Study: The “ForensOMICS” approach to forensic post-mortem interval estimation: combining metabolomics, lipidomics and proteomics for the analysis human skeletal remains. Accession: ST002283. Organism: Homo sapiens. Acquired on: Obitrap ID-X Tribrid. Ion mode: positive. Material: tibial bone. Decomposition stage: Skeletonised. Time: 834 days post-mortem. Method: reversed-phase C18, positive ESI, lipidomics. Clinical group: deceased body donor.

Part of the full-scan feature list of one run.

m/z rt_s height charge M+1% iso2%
498.4009 137 2.9e5 - - -
651.1216 137 2.6e5 - - -
554.4630 137 2.4e5 - - -
472.3792 137 2.2e5 - - -
880.6145 137 2.2e5 - - -
454.3743 138 2.3e5 - - -
487.3610 138 2.2e5 - - -
604.5048 139 4.6e5 - - -
642.4464 139 3.8e5 - - -
663.4369 139 3.7e5 2 61 -
602.4892 139 3.2e5 1 29 -
909.6220 140 7.1e5 2 83 -
458.3483 140 3.8e5 - - -
627.7710 140 3.3e5 - - -
598.7543 140 3.2e5 - - -
463.1314 140 2.3e5 - - -
888.1107 140 8.1e5 - - -
583.7442 140 5.7e5 - - -
620.4153 140 5.2e5 1 50 -
613.0952 140 4.1e5 - - -
888.6116 140 3.8e5 - - -
507.2718 141 4.5e5 - - -
612.4265 141 7.1e5 3 106 -
607.7644 141 2.7e5 - - -
371.1019 141 2.3e5 - - -
597.7512 142 1.1e6 3 90 -
887.6087 142 9.8e5 - - -
378.3586 142 6.8e5 1 27 -
601.4714 142 6.4e5 - - -
548.3936 142 5.9e5 - - -
584.0792 142 5.3e5 - - -
508.1885 142 4.3e5 1 51 -
523.3072 142 4.0e5 1 46 -
510.3793 142 3.6e5 - - -
625.3709 142 3.5e5 1 64 -
412.3428 142 3.1e5 - - -
648.4465 142 2.9e5 - - -
585.4410 142 2.9e5 - - -
492.3643 142 2.4e5 - - -
600.3894 143 7.3e5 1 39 -
539.7186 143 6.5e5 - - -
592.4193 143 5.7e5 - - -
578.0787 143 5.2e5 - - -
519.0428 143 3.7e5 - - -
517.4156 143 3.6e5 1 47 -
540.0527 143 2.5e5 - - -
602.4039 143 2.5e5 - - -
354.3373 143 2.4e5 - - -
480.3900 143 2.3e5 - - -
539.0499 144 1.1e6 3 92 -
702.4972 145 3.6e5 - - -
572.3586 145 2.5e5 1 43 -
674.4627 145 6.3e5 1 51 -
525.0432 145 3.7e5 - - -
679.4175 145 2.7e5 - - -
524.3748 146 6.6e5 3 101 -
380.2482 146 4.5e5 - - -
705.4905 146 2.4e5 - - -
759.4433 146 2.3e5 - - -
727.4736 146 7.8e5 1 45 -
380.3330 146 7.2e5 1 32 -
619.4394 146 6.9e5 1 60 -
663.4662 146 6.9e5 1 62 -
561.3976 146 6.4e5 1 39 -
751.5187 146 6.3e5 1 35 -
399.3590 146 5.7e5 - - -
378.3124 146 5.3e5 - - -
421.3408 146 4.2e5 - - -
518.3221 146 3.7e5 - - -
501.3407 146 3.6e5 - - -
531.4313 146 3.5e5 1 46 -
676.4081 146 3.1e5 - - -
507.3909 146 2.5e5 - - -
795.5440 146 2.5e5 - - -
756.4997 146 2.3e5 - - -
402.3585 147 1.1e6 - - -
473.3455 147 1.1e6 - - -
575.4133 147 8.8e5 1 47 15
522.3558 147 7.8e5 1 25 -
443.3354 147 7.3e5 - - -
619.4903 147 6.7e5 - - -
671.4480 147 6.4e5 - - -
937.7375 147 6.0e5 1 53 -
376.3195 147 5.8e5 - - -
545.3671 147 5.7e5 1 32 -
374.3038 147 5.4e5 - - -
469.3935 147 5.3e5 - - -
707.4930 147 5.1e5 1 45 -
750.5151 147 4.8e5 - - -
634.4533 147 4.7e5 2 57 -
758.5420 147 4.3e5 - - -
605.4236 147 4.3e5 1 46 -
483.4312 147 3.4e5 1 38 -
798.5097 147 3.4e5 - - -
623.5105 147 3.3e5 - - -
635.5726 147 3.2e5 1 38 -
641.4726 147 3.1e5 - - -
544.3383 147 2.9e5 - - -
399.3091 147 2.8e5 - - -
543.4306 147 2.7e5 - - -
642.4775 147 2.7e5 - - -
693.4768 147 2.6e5 - - -
824.5258 147 2.6e5 - - -
825.5248 147 2.6e5 - - -
529.3726 147 2.6e5 - - -
448.3153 147 2.6e5 - - -
713.4581 147 2.5e5 - - -
826.5268 147 2.5e5 - - -
589.3924 147 2.4e5 - - -
657.4319 147 2.4e5 - - -
649.4489 147 2.3e5 - - -
760.4870 147 2.3e5 - - -
457.3145 147 2.3e5 - - -
545.4032 147 2.3e5 - - -
737.4621 148 8.2e5 1 40 23
961.7343 148 5.9e5 1 70 -
661.4697 148 4.7e5 1 38 -
1059.7063 148 3.1e5 1 47 -
735.5237 148 2.7e5 - - -
385.2272 148 6.3e5 - - -
524.4171 148 2.8e5 - - -
352.3216 149 6.9e5 1 25 -
509.6993 149 6.3e5 3 99 -
372.3481 149 5.4e5 - - -
525.3771 149 3.9e5 - - -
403.3619 149 2.8e5 - - -
620.4874 149 4.0e5 - - -
636.4834 150 6.4e5 - - -
360.3630 150 6.3e5 1 28 -
782.5151 150 5.9e5 1 51 20
429.3192 150 4.7e5 1 29 -
497.4473 150 4.0e5 1 39 -
372.3632 150 3.0e5 - - -
685.4628 150 2.2e5 - - -
770.5070 150 4.9e5 1 51 -
656.4365 150 3.9e5 - - -
758.5150 150 2.4e5 - - -
407.2089 151 3.5e5 - - -
760.5350 152 9.4e5 1 42 -
600.4101 152 6.3e5 1 35 -
578.4277 152 4.2e5 - - -
742.5106 152 1.1e6 1 55 16
399.3379 152 5.5e5 1 44 -
480.3459 152 4.5e5 - - -
805.5941 152 2.9e5 - - -
357.3482 152 2.4e5 - - -
804.6048 152 2.4e5 - - -
623.4852 153 4.0e5 1 32 -
679.5114 153 2.8e5 - - -
747.4662 153 3.6e5 - - -
709.8232 153 2.9e5 3 102 -
847.6014 153 2.4e5 - - -
760.5784 154 4.9e5 1 45 -
504.3685 154 4.0e5 - - -
427.3328 154 3.1e5 - - -
503.3584 154 2.5e5 - - -
724.8330 154 2.4e5 - - -
448.3642 154 1.1e6 - - -
420.3330 154 9.0e5 1 20 -
363.3112 154 6.2e5 - - -
695.1478 154 5.0e5 3 80 -
548.3935 154 4.7e5 - - -
359.3429 154 4.0e5 - - -
1012.6946 154 3.2e5 - - -
1033.7033 154 2.7e5 1 100 -
642.5153 154 2.5e5 - - -
699.4796 154 2.5e5 1 46 -
892.6574 154 2.3e5 - - -
381.3276 155 5.0e5 1 28 -
680.4738 156 5.2e5 3 156 -
715.4398 156 6.6e5 1 41 -
371.1023 156 3.8e5 - - -
1011.6906 156 3.7e5 - - -
482.3624 156 3.7e5 - - -
650.4995 157 9.0e5 - - -
989.6775 157 5.7e5 2 84 -
554.1762 157 4.3e5 1 41 39
582.2075 158 1.1e6 1 51 27
571.4610 158 9.5e5 - - -
945.6515 158 9.5e5 2 112 -
408.3692 158 9.4e5 - - -
665.7973 158 8.7e5 3 121 -
510.4368 158 8.7e5 - - -
672.5261 158 8.4e5 - - -
538.4106 158 8.3e5 1 51 -
967.6650 158 8.1e5 2 117 -
364.3427 158 7.4e5 - - -
439.3830 158 7.1e5 - - -
502.3625 158 7.0e5 - - -
523.4222 158 6.9e5 - - -
716.5522 158 6.5e5 1 42 -
478.3647 158 6.5e5 1 46 -
810.5484 158 6.3e5 1 40 -
594.4463 158 6.3e5 - - -
992.7454 158 5.6e5 - - -
673.4949 158 5.0e5 - - -
461.3898 158 5.0e5 - - -
541.4513 158 4.9e5 - - -
611.4200 158 4.7e5 1 47 -
1012.1923 158 4.7e5 - - -
635.4861 158 4.5e5 - - -
467.4365 158 4.4e5 - - -
762.5484 158 4.3e5 - - -
614.4247 158 4.1e5 - - -
566.4415 158 4.0e5 - - -
554.4258 158 3.4e5 - - -
500.3478 158 3.3e5 - - -
495.3919 158 3.2e5 - - -
691.5106 158 3.2e5 - - -
508.3764 158 3.1e5 - - -
656.4790 158 3.1e5 - - -
443.3380 158 3.0e5 - - -
590.4286 158 3.0e5 - - -
788.5648 158 2.9e5 - - -
423.3880 158 2.7e5 - - -
736.5703 158 2.5e5 - - -
607.4606 158 2.5e5 - - -
407.3382 158 2.4e5 - - -
561.4989 158 2.3e5 - - -
855.6061 158 2.3e5 - - -
573.4004 158 2.3e5 - - -
713.4976 158 2.2e5 - - -
636.4463 158 1.1e6 - - -
523.3244 158 3.0e5 - - -
445.3684 159 2.5e5 - - -
383.3279 160 6.8e5 - - -
537.3227 160 5.3e5 1 31 -
652.1250 160 4.1e5 - - -
409.3585 160 3.2e5 - - -
637.1150 160 6.3e5 - - -
410.3384 160 2.8e5 - - -
622.4402 161 9.0e5 - - -
622.7738 161 3.1e5 - - -
578.4362 161 2.5e5 - - -
580.9311 162 6.2e5 - - -
577.4328 163 8.7e5 - - -
903.1298 163 5.6e5 - - -
946.6549 163 5.4e5 - - -
558.9180 163 4.6e5 - - -
506.3949 163 4.3e5 - - -
596.4747 163 3.0e5 - - -
947.1560 163 2.7e5 - - -
397.3585 163 2.4e5 - - -
469.4122 165 1.1e6 1 20 -
422.3848 165 1.1e6 1 32 -
628.4997 165 1.0e6 1 35 -
703.5402 165 1.0e6 1 32 -
1080.7973 165 8.6e5 1 87 -
1124.8230 165 8.6e5 1 94 -
860.6663 165 8.6e5 - - -
378.3588 165 8.6e5 - - -
1036.7707 165 8.5e5 1 56 -
466.4108 165 8.0e5 1 29 -
1168.8487 165 7.8e5 1 79 -
509.4066 165 7.5e5 - - -
904.6924 165 7.5e5 - - -
920.6880 165 6.8e5 1 45 -
510.4368 165 6.7e5 - - -
816.6403 165 6.6e5 1 60 -
948.7186 165 6.4e5 - - -
664.5149 165 6.3e5 - - -
1010.7456 165 6.1e5 - - -
844.0848 165 5.9e5 - - -
620.4746 165 5.8e5 1 32 -
433.4522 165 5.6e5 - - -
865.5956 165 5.6e5 2 82 -
878.6406 165 5.4e5 - - -
487.3325 165 5.4e5 - - -
993.7485 165 5.3e5 - - -
622.4899 165 5.3e5 - - -
576.4126 165 5.0e5 - - -
598.4897 165 4.9e5 - - -
733.5515 165 4.7e5 - - -
614.4483 165 4.7e5 - - -
521.4067 165 4.7e5 - - -
545.4469 165 4.5e5 1 47 -
658.4750 165 4.4e5 - - -
656.5310 165 4.3e5 - - -
673.4943 165 4.3e5 - - -
716.5158 165 4.2e5 - - -
616.7734 165 4.2e5 - - -
922.6679 165 4.0e5 - - -
531.3878 165 3.9e5 - - -
474.3948 165 3.9e5 - - -
550.4195 165 3.9e5 - - -
446.3359 165 3.9e5 - - -
673.5300 165 3.8e5 - - -
587.4212 165 3.6e5 - - -
551.4172 165 3.5e5 - - -
893.6272 165 3.5e5 - - -
549.4996 165 3.5e5 - - -
833.6388 165 3.4e5 - - -
660.5159 165 3.3e5 - - -
642.4791 165 3.1e5 - - -
439.4054 165 3.1e5 - - -
524.4523 165 3.1e5 - - -
419.4370 165 3.0e5 - - -
806.6363 165 3.0e5 - - -
700.5568 165 3.0e5 - - -
524.4166 165 3.0e5 - - -
619.4379 165 2.9e5 - - -
585.4414 165 2.8e5 - - -
910.1243 165 2.8e5 - - -
642.5151 165 2.7e5 - - -
623.1079 165 2.7e5 - - -
599.4153 165 2.6e5 - - -
686.5054 165 2.6e5 - - -
808.6522 165 2.4e5 - - -
761.5811 165 2.4e5 - - -
779.0488 165 2.4e5 - - -
392.3381 165 2.3e5 - - -
591.5098 165 2.3e5 - - -
608.4330 165 2.2e5 - - -
542.4554 165 2.8e5 - - -
514.3909 168 5.8e5 - - -
512.3561 168 4.9e5 - - -
553.7252 168 4.4e5 - - -
559.4621 168 4.3e5 1 51 -
530.4554 168 3.6e5 - - -
566.4647 168 3.0e5 - - -
608.4740 168 3.0e5 - - -
593.7560 168 2.9e5 - - -
568.4597 168 2.8e5 - - -
579.0816 168 2.7e5 - - -
377.3899 168 2.7e5 - - -
488.3359 168 2.4e5 - - -
752.5920 168 2.2e5 - - -
524.3725 169 7.8e5 - - -
618.4843 169 2.8e5 - - -
533.2803 169 2.4e5 - - -
358.3686 169 1.1e6 1 25 -
540.4474 169 1.0e6 - - -
541.4516 169 9.9e5 - - -
354.3373 169 7.9e5 1 26 -
564.0720 169 6.5e5 - - -
427.3902 169 6.2e5 1 43 -
529.4518 169 6.2e5 - - -
992.7452 169 5.5e5 - - -
788.5519 169 5.1e5 1 43 -
480.4265 169 4.2e5 - - -
352.3215 169 3.9e5 - - -
827.5874 169 3.9e5 1 50 -
399.3953 169 3.7e5 - - -
457.3221 169 3.6e5 1 28 -
495.4282 169 3.4e5 - - -
402.3738 169 3.2e5 - - -
757.5304 169 3.0e5 - - -
450.3699 169 2.9e5 - - -
653.5324 169 2.8e5 - - -
482.8613 169 2.8e5 - - -
464.3489 169 2.7e5 - - -
525.0437 169 2.7e5 - - -
594.9465 169 2.6e5 - - -
392.3746 169 2.6e5 - - -
634.4888 169 2.4e5 - - -
704.5431 169 2.3e5 - - -
607.4582 169 2.3e5 - - -
374.3791 170 7.5e5 1 25 -
679.5478 170 3.7e5 - - -
850.1024 170 3.3e5 - - -
384.3118 170 3.0e5 - - -
422.3486 170 2.6e5 - - -
555.3882 170 2.3e5 - - -
748.5696 170 2.2e5 - - -
805.5741 170 6.4e5 - - -
523.4223 170 4.5e5 - - -
534.7215 170 4.2e5 - - -
509.6993 170 2.6e5 - - -
514.8926 170 2.6e5 - - -
460.3521 170 2.5e5 - - -
406.3432 170 2.5e5 - - -
471.3011 171 5.1e5 1 33 -
705.5256 171 2.5e5 - - -
756.5295 173 8.9e5 - - -
400.3793 173 8.7e5 1 22 -
568.4795 173 8.5e5 1 39 -
466.4109 173 8.2e5 - - -
904.6924 173 7.0e5 - - -
784.0640 173 6.8e5 - - -
806.0772 173 6.3e5 - - -
513.4199 173 6.3e5 - - -
673.4965 173 6.1e5 - - -
369.3849 173 5.6e5 - - -
612.5047 173 5.1e5 1 32 -
949.7225 173 4.6e5 - - -
483.8791 173 4.4e5 - - -
510.4006 173 4.3e5 - - -
828.0899 173 4.2e5 - - -
353.3168 173 4.2e5 - - -
629.4683 173 4.1e5 - - -
543.4671 173 4.0e5 - - -
728.5884 173 3.8e5 - - -
453.4212 173 3.3e5 - - -
511.4620 173 3.1e5 - - -
735.0233 173 3.0e5 - - -
806.5776 173 3.0e5 - - -
497.3889 173 3.0e5 - - -
818.6122 173 2.9e5 1 64 -
379.3623 173 2.9e5 - - -
545.4042 173 2.6e5 - - -
